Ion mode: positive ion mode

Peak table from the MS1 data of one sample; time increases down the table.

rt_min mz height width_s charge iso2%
15.98 678.694 3.8e1 3 - -
15.98 186.982 2.8e1 8 - -
15.98 509.481 2.3e1 3 - -
15.99 550.539 6.4e1 24 - -
15.99 548.527 5.2e1 7 - -
15.99 508.500 2.9e1 7 - -
16.00 633.434 8.7e1 5 - -
16.00 604.589 7.6e1 25 - -
16.00 143.963 6.4e1 16 - -
16.00 649.423 6.2e1 4 1 -
16.00 648.659 5.5e1 8 - -
16.00 565.546 4.7e1 4 - -
16.00 634.422 3.9e1 4 - -
16.00 603.568 3.8e1 11 - -
16.00 560.521 3.8e1 4 - -
16.00 523.511 2.9e1 3 - -
16.00 484.492 2.6e1 9 - -
16.01 615.419 8.2e1 4 - -
16.01 624.638 6.0e1 7 - -
16.01 435.295 5.3e1 4 - -
16.01 577.564 4.7e1 4 - -
16.01 569.587 3.9e1 9 - -
16.01 666.694 3.4e1 5 - -
16.01 651.660 3.2e1 4 - -
16.01 700.670 2.9e1 8 - -
16.01 381.244 2.8e1 4 - -
16.01 315.197 2.1e1 4 - -
16.01 445.318 2.0e1 4 - -
16.02 228.202 6.6e1 5 - -
16.02 383.266 5.7e1 2 - -
16.02 630.608 5.3e1 10 - -
16.02 648.644 5.2e1 7 - -
16.02 678.688 4.2e1 4 - -
16.02 181.124 4.1e1 4 - -
16.02 661.649 3.2e1 7 - -
16.02 615.557 2.7e1 4 - -
16.02 666.419 2.6e1 3 - -
16.02 284.193 2.6e1 3 - -
16.02 228.199 6.8e1 3 - -
16.02 677.683 2.8e1 5 - -
16.02 103.958 2.8e1 25 - -
16.02 660.460 2.2e1 4 - -
16.02 380.333 1.7e1 4 - -
16.03 250.180 7.2e1 6 - -
16.03 439.275 5.2e1 3 - -
16.03 421.257 3.3e1 3 - -
16.03 684.630 3.0e1 4 - -
16.03 708.508 1.8e1 5 - -
16.04 621.618 6.3e1 6 - -
16.04 646.632 5.9e1 4 - -
16.04 332.302 4.8e1 5 - -
16.04 548.514 4.7e1 5 - -
16.04 680.704 3.5e1 5 - -
16.04 570.604 3.2e1 12 - -
16.04 629.596 3.0e1 6 - -
16.04 573.512 2.3e1 5 - -
16.04 545.488 1.8e1 5 - -
16.05 560.529 4.2e1 3 - -
16.05 643.600 2.9e1 4 - -
16.05 559.506 2.3e1 5 - -
16.05 518.464 2.3e1 4 - -
16.05 507.473 1.7e1 5 - -
16.06 901.567 8.6e1 4 1 -
16.06 222.151 8.1e1 3 - -
16.06 582.602 6.3e1 26 - -
16.06 588.558 6.2e1 21 - -
16.06 676.678 5.0e1 5 - -
16.06 572.509 3.2e1 3 - -
16.06 507.275 2.0e1 10 - -
16.07 622.631 7.3e1 11 - -
16.07 581.597 4.3e1 3 - -
16.07 182.968 3.2e1 8 - -
16.07 112.517 2.6e1 9 - -
16.07 896.614 2.4e1 5 - -
16.07 480.459 2.0e1 7 - -
16.07 707.735 1.7e1 4 - -
16.08 554.570 6.8e1 21 - -
16.08 664.670 5.8e1 14 - -
16.08 553.560 4.2e1 16 - -
16.08 586.541 3.7e1 3 - -
16.08 385.303 2.7e1 7 - -
16.08 484.392 2.6e1 4 - -
16.08 399.306 2.6e1 4 - -
16.08 687.662 2.6e1 6 - -
16.08 532.478 2.4e1 3 - -
16.08 744.738 1.8e1 6 - -
16.08 618.606 7.7e1 16 - -
16.08 662.666 6.2e1 13 - -
16.08 610.636 5.8e1 5 - -
16.08 539.544 3.8e1 13 - -
16.08 706.714 3.6e1 4 - -
16.08 506.476 3.2e1 11 - -
16.08 651.672 2.7e1 3 - -
16.09 536.527 5.8e1 8 - -
16.09 674.656 4.2e1 4 - -
16.09 600.577 2.8e1 6 - -
16.09 384.359 2.0e1 8 - -
16.10 576.562 6.9e1 6 - -
16.10 550.533 6.1e1 5 - -
16.10 605.582 5.5e1 9 - -
